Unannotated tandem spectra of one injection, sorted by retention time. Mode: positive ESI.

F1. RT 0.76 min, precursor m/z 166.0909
84.9603 109 | 102.9692 50 | 107.0526 59 | 120.0797 999 | 120.1250 26 | 121.0865 65 | 131.0529 31 | 139.9827 33 | 142.9520 56 | 143.9669 33

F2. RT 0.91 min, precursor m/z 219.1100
98.0182 159 | 124.0722 380 | 134.9423 150 | 136.9324 186 | 138.9180 265 | 195.0330 168 | 197.9586 203 | 198.9685 159 | 207.0880 239 | 217.0823 486
217.1036 999 | 219.1101 751

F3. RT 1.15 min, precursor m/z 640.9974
83.0212 580 | 205.0412 838 | 331.3801 548 | 423.3557 580 | 463.8425 644 | 464.9137 838 | 482.2785 548 | 514.3662 967 | 521.9973 644 | 602.0234 741
608.7354 580 | 640.9971 999

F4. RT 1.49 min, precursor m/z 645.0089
187.9190 235 | 408.9805 121 | 414.9257 127 | 440.9328 102 | 512.4332 185 | 523.7703 172 | 528.8699 134 | 569.3327 153 | 583.0942 102 | 602.0410 165
610.8827 172 | 611.0912 140 | 634.3421 108 | 645.0143 999

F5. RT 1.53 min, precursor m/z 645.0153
324.8742 456 | 341.0336 456 | 344.8661 586 | 380.7910 391 | 388.9408 586 | 401.2687 608 | 425.1175 391 | 440.3938 890 | 475.8194 652 | 508.9402 608
533.5911 782 | 533.8569 500 | 615.0936 369 | 645.0167 999

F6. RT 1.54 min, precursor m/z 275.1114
198.8586 55 | 198.9325 64 | 204.9979 70 | 214.8591 55 | 228.9630 82 | 234.9468 164 | 246.9209 97 | 250.9397 88 | 259.1042 58 | 270.9204 76
275.1124 999

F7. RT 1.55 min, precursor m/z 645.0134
135.0083 307 | 215.0491 241 | 337.1990 231 | 368.9311 198 | 385.8694 307 | 389.0535 285 | 459.1428 296 | 476.9303 318 | 514.0590 362 | 584.1729 362
595.1770 406 | 614.0543 274 | 617.9278 241 | 645.0145 999

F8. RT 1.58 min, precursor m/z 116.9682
80.9436 870 | 93.0221 999 | 116.9671 709

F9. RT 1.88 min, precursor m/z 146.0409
84.9582 568 | 104.0334 999 | 113.0372 482 | 114.0350 448 | 122.0245 637 | 122.0433 586 | 124.9905 344 | 128.0604 551 | 128.9353 362 | 133.0291 517
135.0450 637 | 141.0484 586 | 146.0426 551

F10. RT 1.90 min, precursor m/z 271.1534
89.0640 138 | 103.0411 252 | 121.0872 181 | 131.0022 85 | 131.0702 178 | 133.0844 417 | 135.8719 88 | 147.0510 189 | 177.1110 96 | 207.1194 377
235.1210 244 | 248.9710 88 | 253.1311 999 | 254.1384 207

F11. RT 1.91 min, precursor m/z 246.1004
205.0048 580 | 208.8828 838 | 216.9918 999 | 224.9276 805 | 234.9487 677 | 237.9377 902 | 243.9939 902

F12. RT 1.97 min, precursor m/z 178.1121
91.0557 346 | 119.0459 999 | 130.9985 519 | 150.0166 266 | 150.0910 333 | 158.9605 280 | 173.0265 693

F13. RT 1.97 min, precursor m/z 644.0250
80.9479 613 | 252.9266 590 | 329.9274 704 | 339.8481 704 | 373.0063 931 | 426.8884 840 | 439.8832 772 | 450.4912 772 | 461.4998 999 | 510.8312 613
545.5190 613 | 603.0345 545 | 620.9622 704 | 640.9908 590

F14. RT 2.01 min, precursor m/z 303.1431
81.0688 59 | 95.0503 82 | 171.0347 51 | 189.1169 69 | 199.1682 67 | 220.9928 62 | 258.8695 62 | 264.9363 62 | 280.8302 54 | 285.0315 85
292.0089 64 | 297.0340 69 | 298.9141 62 | 303.1398 999

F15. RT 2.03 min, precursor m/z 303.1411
197.9969 69 | 217.1017 101 | 227.1011 75 | 255.0235 52 | 270.9915 98 | 274.9023 134 | 280.9048 118 | 303.1411 999

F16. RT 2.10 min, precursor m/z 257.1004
84.9626 115 | 181.0091 67 | 191.9863 103 | 196.9710 64 | 224.1080 139 | 234.9495 48 | 248.0353 118 | 250.9360 61 | 252.9834 61 | 257.1005 999

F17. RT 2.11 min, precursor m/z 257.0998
103.0735 36 | 117.9967 28 | 133.0775 27 | 171.9292 27 | 191.9492 34 | 204.9356 30 | 235.9818 52 | 237.0706 69 | 239.1520 75 | 248.9426 30
257.0982 999

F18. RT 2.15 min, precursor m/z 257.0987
140.0668 78 | 221.0266 81 | 221.9295 70 | 238.8711 107 | 257.0995 999

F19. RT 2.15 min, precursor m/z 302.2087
87.0424 11 | 89.0597 310 | 107.0702 26 | 133.0855 356 | 135.0961 11 | 161.0636 44 | 177.1125 165 | 178.1168 19 | 195.1242 42 | 239.1452 28
283.1758 999 | 284.1792 213 | 285.1830 27 | 300.2041 29

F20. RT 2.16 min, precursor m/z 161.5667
91.0236 153 | 117.9789 82 | 118.0432 94 | 119.0035 190 | 124.9912 51 | 126.0445 934 | 135.0490 193 | 137.0097 145 | 139.0509 999 | 139.9840 255
140.0381 136 | 145.0158 159 | 148.0577 457 | 149.0553 77

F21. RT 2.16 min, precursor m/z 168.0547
84.9607 87 | 102.9680 43 | 114.9697 46 | 120.9788 62 | 126.0451 56 | 127.9692 40 | 135.0514 41 | 139.0540 220 | 143.9922 99 | 148.0547 129
156.0446 65 | 157.0403 40 | 163.0275 104 | 168.0548 999

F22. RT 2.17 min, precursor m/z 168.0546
84.9582 78 | 113.0335 35 | 122.0417 22 | 126.0425 83 | 133.0196 19 | 135.0440 28 | 139.0521 204 | 143.9967 46 | 145.0542 27 | 146.0499 37
147.0370 34 | 148.0591 97 | 160.9841 23 | 168.0543 999

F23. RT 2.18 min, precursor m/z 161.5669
89.0588 62 | 100.9916 175 | 113.0374 277 | 119.0009 93 | 122.0418 79 | 126.0436 379 | 134.0401 82 | 135.0580 249 | 139.0510 999 | 139.9786 93
145.0215 144 | 146.0341 76 | 148.0567 139 | 151.0282 65

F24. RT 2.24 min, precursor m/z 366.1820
99.9852 119 | 152.9846 98 | 242.9611 119 | 273.0107 111 | 286.9409 162 | 294.9452 102 | 308.0930 102 | 322.9455 98 | 324.1895 136 | 340.2212 128
347.1644 999 | 348.1699 302 | 364.1508 162 | 366.1817 935

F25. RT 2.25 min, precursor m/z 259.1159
148.0557 102 | 191.0793 78 | 217.0873 108 | 246.8992 57 | 249.0230 57 | 253.0375 57 | 259.1161 999

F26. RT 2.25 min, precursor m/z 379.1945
81.0692 111 | 205.9655 111 | 209.8681 115 | 244.8755 105 | 247.9772 88 | 280.9243 115 | 346.0165 95 | 348.8961 95 | 349.8156 95 | 354.9978 135
361.1455 486 | 362.1495 152 | 377.1423 257 | 379.1905 999

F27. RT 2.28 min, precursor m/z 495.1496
142.9426 49 | 181.1094 54 | 195.0643 58 | 268.1122 41 | 287.1005 41 | 311.0260 41 | 320.8450 47 | 332.1801 49 | 360.2812 43 | 375.1986 90
412.2067 101 | 433.2703 60 | 472.8730 45 | 495.1507 999

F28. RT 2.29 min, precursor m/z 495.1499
93.0679 50 | 127.0415 65 | 139.0444 50 | 142.9402 70 | 197.0207 76 | 233.1427 65 | 265.1052 67 | 279.0204 59 | 303.1267 50 | 337.1796 47
365.0766 83 | 375.2167 110 | 398.2176 47 | 495.1483 999

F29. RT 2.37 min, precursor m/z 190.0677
91.0204 25 | 104.0312 31 | 126.0437 49 | 132.9762 21 | 139.0514 80 | 139.9823 23 | 140.0537 43 | 144.9586 25 | 148.0533 56 | 153.9460 27
161.0657 221 | 163.0277 40 | 168.0560 151 | 190.0680 999

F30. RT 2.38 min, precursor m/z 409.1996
199.0620 29 | 213.9605 35 | 223.0914 28 | 285.1244 35 | 327.2062 36 | 339.2235 30 | 365.1458 168 | 367.2117 29 | 368.9286 36 | 379.1165 28
385.0970 31 | 391.1946 231 | 407.1861 79 | 409.2041 999

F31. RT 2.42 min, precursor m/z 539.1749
109.0040 45 | 146.9097 49 | 253.0639 48 | 272.9907 48 | 287.1495 67 | 288.1571 54 | 299.0656 54 | 371.1678 63 | 380.1188 49 | 419.2273 138
445.9435 48 | 493.5401 46 | 537.1918 106 | 539.1760 999

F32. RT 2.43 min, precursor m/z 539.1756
89.0666 28 | 247.0935 31 | 288.1815 24 | 309.1284 26 | 375.0068 24 | 408.1231 24 | 419.2318 133 | 435.1175 37 | 450.0370 24 | 475.2136 23
519.0242 24 | 523.2496 32 | 537.2783 34 | 539.1735 999

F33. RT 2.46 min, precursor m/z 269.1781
92.0476 193 | 108.0454 382 | 116.0274 100 | 120.0533 115 | 137.0650 115 | 137.9523 97 | 155.9764 104 | 156.0100 999 | 163.1140 119 | 179.1095 108
220.1471 126 | 229.0720 93 | 243.0630 93 | 269.1770 171

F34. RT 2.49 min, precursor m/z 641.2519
89.0596 133 | 90.0634 12 | 133.0857 218 | 156.0110 88 | 177.1137 86 | 178.1165 17 | 221.1364 18 | 271.0322 120 | 272.0363 15 | 283.1777 23
327.2032 22 | 371.2272 999 | 372.2314 173 | 373.2291 27

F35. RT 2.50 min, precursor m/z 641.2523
89.0599 154 | 133.0856 176 | 134.0883 25 | 156.0111 97 | 177.1114 96 | 221.1371 27 | 265.1667 18 | 271.0335 103 | 272.0356 18 | 283.1740 20
327.2013 26 | 371.2287 999 | 372.2311 217 | 373.2322 34

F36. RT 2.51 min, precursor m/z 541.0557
92.0506 20 | 116.0263 18 | 156.0113 477 | 157.0125 18 | 221.1362 11 | 271.0317 999 | 272.0338 114 | 272.1139 13 | 273.0298 126 | 459.2740 29
539.1700 11

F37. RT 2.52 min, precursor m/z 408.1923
349.1833 516 | 350.1882 84 | 408.1924 999

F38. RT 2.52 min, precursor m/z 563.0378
271.0319 61 | 293.0126 999 | 293.0933 57 | 294.0085 53 | 295.0123 118 | 295.1248 48 | 312.0288 42 | 481.1843 52 | 481.2671 488 | 482.2578 60
482.2834 50 | 484.1734 37 | 553.5964 37 | 561.2296 41

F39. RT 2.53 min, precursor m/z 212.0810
110.9744 60 | 126.0445 161 | 135.0506 83 | 139.0537 65 | 155.0476 171 | 161.0611 74 | 165.0889 83 | 168.0537 161 | 179.0008 65 | 183.0771 178
195.0864 74 | 201.9264 74 | 202.9668 74 | 212.0822 999

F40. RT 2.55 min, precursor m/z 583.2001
142.0754 46 | 211.0272 48 | 259.1555 62 | 283.0115 43 | 284.1455 57 | 355.2003 52 | 356.9760 43 | 359.9529 43 | 463.2522 246 | 464.2489 48
532.9915 54 | 545.0436 52 | 567.2899 59 | 583.2002 999

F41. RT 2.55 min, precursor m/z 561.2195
133.0834 81 | 259.1030 78 | 280.1133 85 | 295.0173 117 | 401.9773 91 | 403.0902 81 | 436.0260 81 | 480.8847 107 | 481.2626 999 | 482.2556 117
491.3508 140 | 540.9750 94 | 543.3884 107 | 559.2432 182

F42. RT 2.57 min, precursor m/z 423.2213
113.9795 59 | 117.9995 62 | 126.0910 66 | 222.0242 64 | 261.1313 64 | 269.8392 60 | 309.1062 57 | 335.9911 60 | 363.1670 79 | 378.1717 62
392.9777 57 | 421.1558 374 | 421.2539 57 | 423.2230 999

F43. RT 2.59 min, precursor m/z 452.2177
305.1625 35 | 349.1832 200 | 363.1640 36 | 393.2070 28 | 407.1819 153 | 408.1927 46 | 452.2204 999

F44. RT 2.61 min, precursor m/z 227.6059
126.0440 118 | 139.0527 81 | 145.0190 118 | 148.0576 71 | 161.0665 737 | 163.0257 201 | 174.0717 72 | 181.0391 222 | 183.0767 612 | 189.0428 126
205.0409 66 | 205.0918 999 | 207.0545 354 | 225.0618 189

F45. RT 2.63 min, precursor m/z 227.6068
119.0335 60 | 126.0450 78 | 139.0520 134 | 145.0163 217 | 148.0562 101 | 161.0648 731 | 163.0268 272 | 174.0712 132 | 181.0399 259 | 183.0778 294
189.0461 151 | 196.0878 91 | 205.0918 999 | 207.0555 497

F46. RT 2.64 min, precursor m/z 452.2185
393.2091 604 | 394.2158 95 | 452.2184 999

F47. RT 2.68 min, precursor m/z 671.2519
422.0237 89 | 424.2146 82 | 504.9286 92 | 511.0616 82 | 527.1326 79 | 551.2608 112 | 551.3005 89 | 562.5479 84 | 569.2946 82 | 570.3337 150
601.4153 76 | 625.4462 79 | 669.2345 273 | 671.2554 999

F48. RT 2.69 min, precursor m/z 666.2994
116.9843 65 | 117.0656 62 | 184.0047 62 | 327.2053 90 | 391.9707 65 | 425.1616 67 | 503.3109 83 | 546.0612 72 | 566.3579 92 | 569.3158 999
570.3206 316 | 618.1382 69 | 663.2838 90 | 664.2891 141

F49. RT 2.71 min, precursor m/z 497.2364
363.1589 12 | 495.2420 999 | 497.2370 771

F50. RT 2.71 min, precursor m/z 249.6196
139.0518 141 | 145.0172 193 | 161.0651 377 | 163.0284 168 | 174.0716 127 | 183.0759 339 | 189.0461 165 | 196.0871 100 | 205.0908 555 | 207.0536 560
208.0589 63 | 227.1053 999 | 233.0713 351 | 234.0710 66

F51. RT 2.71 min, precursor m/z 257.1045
116.9652 95 | 138.0339 97 | 147.0388 302 | 160.0423 88 | 174.8082 58 | 179.0028 120 | 181.0650 78 | 182.0603 74 | 183.0642 141 | 204.0728 331
235.0902 92 | 240.1966 67 | 249.0404 155 | 257.1066 999

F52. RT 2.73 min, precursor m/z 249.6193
89.0593 75 | 145.0162 131 | 161.0647 334 | 163.0283 289 | 174.0727 188 | 181.0418 115 | 183.0770 253 | 189.0435 195 | 205.0910 539 | 207.0515 494
218.0999 104 | 225.0664 119 | 227.1035 999 | 233.0694 325

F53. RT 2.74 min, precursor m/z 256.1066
139.0541 62 | 146.0397 103 | 147.0385 127 | 148.0573 68 | 152.0603 56 | 161.0657 156 | 181.0368 94 | 182.0601 102 | 196.0963 72 | 203.0781 99
205.0916 228 | 234.0992 55 | 251.0793 77 | 256.1063 999

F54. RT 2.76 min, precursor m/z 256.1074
147.0392 90 | 151.0280 66 | 155.0473 161 | 161.0674 338 | 183.0827 238 | 183.9899 61 | 184.0829 61 | 196.0929 65 | 205.0232 66 | 205.0853 58
225.0815 66 | 227.1053 66 | 239.1340 61 | 256.1075 999

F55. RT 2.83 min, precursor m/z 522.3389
87.0438 45 | 89.0597 399 | 133.0857 366 | 177.1120 162 | 221.1387 84 | 265.1652 40 | 309.1878 32 | 415.2478 27 | 459.2812 29 | 503.3068 999
504.3108 209 | 505.3158 46 | 520.3332 887 | 522.3372 64

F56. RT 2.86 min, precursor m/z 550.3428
89.0601 567 | 103.0217 180 | 103.0368 216 | 133.0856 490 | 175.0997 324 | 177.1126 504 | 383.2141 270 | 437.2435 180 | 495.2391 999 | 506.0451 180
531.2685 653 | 548.3120 306 | 548.3489 333 | 550.3478 671

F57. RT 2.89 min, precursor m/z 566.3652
87.0434 31 | 89.0594 313 | 133.0858 315 | 134.0888 25 | 177.1119 159 | 221.1377 41 | 265.1646 26 | 293.1432 26 | 309.1918 23 | 547.3324 661
548.3365 182 | 549.3366 35 | 564.3589 999 | 566.3654 58

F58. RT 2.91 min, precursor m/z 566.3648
87.0431 27 | 89.0594 328 | 90.0619 19 | 133.0858 344 | 134.0891 31 | 177.1125 151 | 221.1385 42 | 265.1634 25 | 503.3056 17 | 547.3331 733
548.3373 169 | 549.3403 40 | 564.3589 999 | 566.3647 57

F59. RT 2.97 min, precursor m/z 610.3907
87.0435 26 | 89.0595 236 | 131.0697 15 | 133.0858 248 | 134.0888 15 | 177.1122 128 | 221.1385 35 | 265.1644 18 | 309.1896 13 | 591.3588 453
592.3617 120 | 593.3662 30 | 608.3853 999 | 610.3899 59

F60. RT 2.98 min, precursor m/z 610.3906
87.0441 25 | 89.0596 307 | 90.0618 15 | 131.0700 17 | 133.0855 323 | 134.0889 26 | 177.1117 124 | 221.1387 40 | 397.2429 16 | 591.3591 485
592.3625 125 | 593.3672 44 | 608.3856 999 | 610.3894 73

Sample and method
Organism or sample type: Homo sapiens
Acquired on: maXis
Preparation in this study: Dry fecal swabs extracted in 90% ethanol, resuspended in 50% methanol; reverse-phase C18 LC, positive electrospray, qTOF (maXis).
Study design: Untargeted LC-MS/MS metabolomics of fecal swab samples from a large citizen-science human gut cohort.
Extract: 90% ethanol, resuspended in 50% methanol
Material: feces
Clinical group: healthy
Title: AmericanGut3K dataset
Tags: Fecal
